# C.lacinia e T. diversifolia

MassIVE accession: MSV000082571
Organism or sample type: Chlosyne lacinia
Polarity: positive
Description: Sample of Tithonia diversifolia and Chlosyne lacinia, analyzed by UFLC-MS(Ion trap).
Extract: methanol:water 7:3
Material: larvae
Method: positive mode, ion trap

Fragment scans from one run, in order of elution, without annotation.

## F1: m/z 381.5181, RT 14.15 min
peak;m/z;相対強度
1;111.0856;399
2;145.0856;247
3;149.1481;269
4;165.0141;584
5;166.1401;712
6;173.1414;1299
7;179.1588;447
8;181.1836;1951
9;183.1313;656
10;187.2044;798
11;189.1797;351
12;193.1921;491
13;197.1518;2876
14;199.1589;1578
15;200.0954;471
16;201.1868;663
17;203.1480;339
18;205.1705;910
19;215.1394;5522
20;217.1364;529
21;221.1600;987
22;224.8676;278
23;225.2255;3779
24;227.0548;255
25;233.1254;805
26;243.1628;10000
27;247.1628;645
28;257.2055;541
29;261.1694;4900
30;262.7418;272
31;275.2059;1783
32;279.1811;1448
33;292.9296;274
34;293.2117;903
35;331.1171;359
36;363.1907;281

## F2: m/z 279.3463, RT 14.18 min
peak;m/z;相対強度
1;149.0953;3320
2;171.1424;224
3;195.0858;312
4;201.0949;2201
5;205.0579;2010
6;215.2106;283
7;219.1369;10000
8;261.1363;246

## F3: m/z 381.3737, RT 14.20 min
peak;m/z;相対強度
1;135.1705;454
2;143.1857;326
3;149.1327;267
4;154.1196;261
5;167.1793;414
6;169.1884;682
7;171.1489;1123
8;173.2157;988
9;179.1018;917
10;181.1725;3059
11;187.1601;741
12;189.1482;275
13;197.1985;4790
14;198.9294;504
15;199.1744;1648
16;201.2073;562
17;203.2146;1136
18;205.1621;1915
19;215.1873;5078
20;217.1404;858
21;221.0977;635
22;225.1602;2607
23;229.1795;600
24;231.2207;570
25;233.1405;858
26;243.1580;10000
27;246.2112;277
28;247.1551;834
29;257.1789;329
30;261.1675;4126
31;265.2731;260
32;275.2222;2556
33;279.1360;939
34;293.2850;1869
35;331.3210;397
36;363.3445;291

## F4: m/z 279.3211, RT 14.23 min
peak;m/z;相対強度
1;149.1021;5137
2;173.1170;322
3;189.0235;462
4;191.1451;258
5;201.1315;550
6;205.1491;4932
7;219.1225;10000
8;221.1481;202
9;251.0573;600
10;260.9922;435

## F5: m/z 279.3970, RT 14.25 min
peak;m/z;相対強度
1;149.0961;5342
2;187.1692;287
3;191.0427;283
4;201.1193;2355
5;205.1384;2124
6;209.1171;240
7;219.1400;10000
8;243.0368;224
9;256.0546;208
10;261.2176;333

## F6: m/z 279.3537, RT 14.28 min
peak;m/z;相対強度
1;149.0827;4136
2;191.1172;249
3;201.1490;1249
4;205.0916;992
5;205.2171;345
6;215.1170;304
7;219.0940;10000

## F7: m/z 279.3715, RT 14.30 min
peak;m/z;相対強度
1;149.1461;2080
2;170.9296;216
3;173.1523;524
4;201.1156;1481
5;205.0834;1791
6;219.1428;10000
7;261.1796;208

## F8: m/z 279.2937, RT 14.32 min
peak;m/z;相対強度
1;149.1128;2898
2;201.1153;784
3;205.1777;1401
4;219.1074;10000
5;221.1794;400
6;222.2105;375
7;233.1604;434

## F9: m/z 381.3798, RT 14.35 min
peak;m/z;相対強度
1;128.1601;210
2;149.1776;1126
3;156.1580;635
4;162.9013;338
5;163.1457;387
6;165.1312;404
7;169.1834;765
8;171.1716;900
9;172.1795;439
10;173.1580;944
11;177.1167;206
12;181.2028;1719
13;183.1394;551
14;184.0928;513
15;187.1870;807
16;189.1555;475
17;197.1849;3599
18;199.2290;1484
19;201.2570;563
20;203.1794;224
21;205.1741;1075
22;212.0855;217
23;215.2049;3081
24;215.9919;218
25;217.1625;310
26;225.1852;2401
27;229.1705;316
28;243.1668;10000
29;261.2218;4255
30;263.1797;323
31;275.1897;2559
32;279.2532;421
33;293.2792;914
34;363.1783;299
35;366.2736;271

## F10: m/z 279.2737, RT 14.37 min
peak;m/z;相対強度
1;149.1078;5063
2;163.1167;230
3;173.1796;227
4;201.1168;2185
5;204.8069;617
6;205.0971;2688
7;209.2106;363
8;219.1283;10000
9;225.2733;331
10;250.8985;493
11;261.2750;262

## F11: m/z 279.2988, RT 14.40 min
peak;m/z;相対強度
1;149.1468;5142
2;201.1297;2179
3;205.0802;669
4;205.2289;221
5;219.1465;10000
6;223.1962;421
7;243.3046;277
8;263.2662;458

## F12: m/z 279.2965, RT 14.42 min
peak;m/z;相対強度
1;138.1787;757
2;149.0866;5825
3;201.0766;854
4;204.1499;439
5;205.0866;2303
6;219.1153;10000
7;219.8359;290
8;250.3048;296

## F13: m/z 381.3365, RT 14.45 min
peak;m/z;相対強度
1;133.1763;500
2;135.1553;526
3;137.0301;582
4;145.1887;522
5;149.0761;210
6;159.1364;577
7;161.1537;537
8;163.1484;533
9;169.1642;1476
10;173.1846;942
11;175.1901;214
12;179.1810;874
13;181.1827;3262
14;184.1793;575
15;187.2269;1359
16;193.1402;249
17;196.8358;314
18;197.1879;2991
19;199.2496;1340
20;200.1170;250
21;201.1705;3323
22;203.1267;737
23;205.2204;605
24;215.1921;7407
25;217.1516;619
26;225.1440;4744
27;228.1481;375
28;233.1907;1176
29;243.1609;10000
30;261.1349;5635
31;275.1974;3840
32;279.1844;907
33;293.1420;738
34;313.1792;312
35;331.3047;451
36;335.3979;234

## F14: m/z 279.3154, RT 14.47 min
peak;m/z;相対強度
1;149.1274;4333
2;173.1069;403
3;187.0971;224
4;191.0041;441
5;201.1354;1938
6;205.1060;2478
7;215.1178;414
8;219.1081;10000
9;220.1796;308
10;222.1171;278
11;242.0857;216
12;243.2419;431
13;247.1168;215
14;261.2267;522

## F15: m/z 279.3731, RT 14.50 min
peak;m/z;相対強度
1;149.1128;4211
2;191.1794;376
3;201.1585;1698
4;205.1585;1865
5;215.1769;283
6;219.1191;10000
7;225.1168;204
8;261.2109;215

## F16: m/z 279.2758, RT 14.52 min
peak;m/z;相対強度
1;149.1312;3518
2;201.1036;1932
3;205.1359;1307
4;219.1391;10000
5;233.1896;210

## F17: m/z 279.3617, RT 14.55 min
peak;m/z;相対強度
1;111.1165;269
2;149.1076;8296
3;159.0538;237
4;201.1396;2776
5;205.0963;3572
6;219.1145;10000
7;223.1703;472
8;233.1169;746
9;237.9924;204
10;243.1796;331
11;261.2010;608

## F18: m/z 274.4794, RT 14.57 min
peak;m/z;相対強度
1;85.1792;266
2;88.3034;1025
3;102.2212;1132
4;106.2054;2742
5;230.3171;1578
6;231.3673;204
7;256.3417;10000

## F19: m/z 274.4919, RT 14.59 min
peak;m/z;相対強度
1;85.3042;417
2;88.2272;2069
3;102.2681;1477
4;106.2961;750
5;215.1343;486
6;230.2832;454
7;256.3402;10000
8;257.2731;407

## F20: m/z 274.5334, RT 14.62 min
peak;m/z;相対強度
1;184.0538;6978
2;211.2426;7026
3;255.8057;9438
4;257.2592;10000

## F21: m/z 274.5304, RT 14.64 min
peak;m/z;相対強度
1;88.2897;1597
2;102.2760;1830
3;106.2252;724
4;212.1484;233
5;230.3367;443
6;256.3495;10000

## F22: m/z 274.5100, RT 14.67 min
peak;m/z;相対強度
1;130.0517;880
2;197.2107;5171
3;212.2108;10000
4;257.2678;553

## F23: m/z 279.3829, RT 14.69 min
peak;m/z;相対強度
1;149.1309;5420
2;173.2109;410
3;191.0858;366
4;201.1686;1455
5;204.9142;604
6;205.1874;1708
7;215.2106;648
8;219.0993;10000
9;233.1529;633

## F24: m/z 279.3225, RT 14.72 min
peak;m/z;相対強度
1;147.0541;231
2;149.0958;6641
3;199.0543;251
4;201.0848;2109
5;205.0819;2681
6;215.1157;242
7;219.1291;10000
8;260.3046;344
9;261.0607;410
10;272.1481;767

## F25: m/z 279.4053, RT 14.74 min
peak;m/z;相対強度
1;95.1167;551
2;141.0531;275
3;149.0945;8789
4;201.1590;2471
5;205.1494;4490
6;215.2733;630
7;219.1357;10000
8;221.1481;1682
9;223.0948;1197
10;261.2721;323

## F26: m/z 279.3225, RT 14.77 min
peak;m/z;相対強度
1;149.0961;7563
2;201.1125;1710
3;202.0232;334
4;205.1134;3350
5;215.2420;357
6;217.0856;401
7;219.1269;10000
8;261.0858;511

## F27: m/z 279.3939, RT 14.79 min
peak;m/z;相対強度
1;149.0996;3848
2;185.0233;215
3;195.2418;202
4;201.1421;1747
5;205.1669;1334
6;219.1361;10000

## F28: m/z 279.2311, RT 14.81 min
peak;m/z;相対強度
1;145.1481;375
2;149.1387;2158
3;187.0858;201
4;201.1302;576
5;205.0735;1277
6;219.1163;10000
7;223.2419;367

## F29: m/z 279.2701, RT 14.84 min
peak;m/z;相対強度
1;145.1793;208
2;149.1156;3096
3;201.1435;1642
4;205.0816;1115
5;219.1131;10000
6;220.2424;225
7;243.1334;541
8;255.9921;400

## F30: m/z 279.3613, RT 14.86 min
peak;m/z;相対強度
1;149.1108;3157
2;167.1793;224
3;201.0580;914
4;205.1403;1461
5;215.1481;250
6;219.1185;10000
7;225.2420;211
8;243.1924;241
9;261.1451;614

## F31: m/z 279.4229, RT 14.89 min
peak;m/z;相対強度
1;149.1687;2207
2;201.1526;3477
3;205.1409;2253
4;219.1292;10000
5;243.1482;474

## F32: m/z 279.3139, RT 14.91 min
peak;m/z;相対強度
1;149.1143;4001
2;201.1609;2517
3;205.2186;2520
4;205.9918;307
5;219.1141;10000
6;233.2424;463
7;243.0993;508
8;261.0859;290

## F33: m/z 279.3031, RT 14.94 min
peak;m/z;相対強度
1;149.1054;5620
2;167.1167;272
3;187.0546;444
4;191.1480;452
5;201.0492;1979
6;205.0906;3699
7;207.1250;1146
8;219.1505;10000
9;220.2106;704
10;223.1768;895

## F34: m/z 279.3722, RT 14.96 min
peak;m/z;相対強度
1;149.1170;3623
2;201.1082;1407
3;205.1161;1582
4;219.1387;10000
5;221.1048;309
6;256.9293;261

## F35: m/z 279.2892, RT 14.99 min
peak;m/z;相対強度
1;149.1193;3916
2;159.1478;308
3;197.1713;807
4;201.1414;2362
5;204.7639;609
6;205.1272;1169
7;219.1254;10000
8;243.1834;315
9;260.3042;285
10;261.3285;237

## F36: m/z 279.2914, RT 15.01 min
peak;m/z;相対強度
1;134.0858;545
2;149.1124;6577
3;167.1917;403
4;191.0562;1187
5;201.0792;1644
6;202.2418;637
7;205.1026;2866
8;215.1479;227
9;219.1143;10000
10;223.1381;537
11;237.0546;731
12;260.2694;740

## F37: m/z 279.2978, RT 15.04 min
peak;m/z;相対強度
1;149.1286;4553
2;201.0963;1838
3;204.2179;424
4;205.1627;2402
5;219.1241;10000
6;236.1796;236
7;243.1676;387
8;261.1786;253

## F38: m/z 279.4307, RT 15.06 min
peak;m/z;相対強度
1;149.1263;3381
2;155.1486;202
3;201.1110;879
4;205.0823;1394
5;219.1453;10000
6;243.1800;588

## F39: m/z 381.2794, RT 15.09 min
peak;m/z;相対強度
1;142.1482;298
2;153.1551;496
3;161.2006;371
4;163.1814;1354
5;169.1830;1036
6;171.1825;385
7;179.1429;1298
8;181.1926;2465
9;184.1352;652
10;185.1202;499
11;187.1888;1953
12;189.1721;336
13;193.1675;940
14;197.1399;3689
15;199.2494;2347
16;201.1637;980
17;203.1684;302
18;205.0741;434
19;215.1966;9766
20;217.1245;472
21;219.2228;306
22;221.2147;387
23;225.1385;5264
24;229.1408;424
25;233.1838;1302
26;243.1520;10000
27;247.2222;519
28;257.0547;276
29;261.1773;8857
30;269.2051;455
31;275.2209;3018
32;279.2183;1153
33;293.1370;341
34;311.2357;309
35;344.3047;258
36;363.1783;441

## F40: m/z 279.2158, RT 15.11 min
peak;m/z;相対強度
1;149.1449;3948
2;167.1589;348
3;193.1792;208
4;201.0914;2532
5;205.1027;1816
6;215.1172;225
7;219.1394;10000
8;260.3047;338
9;261.1792;806
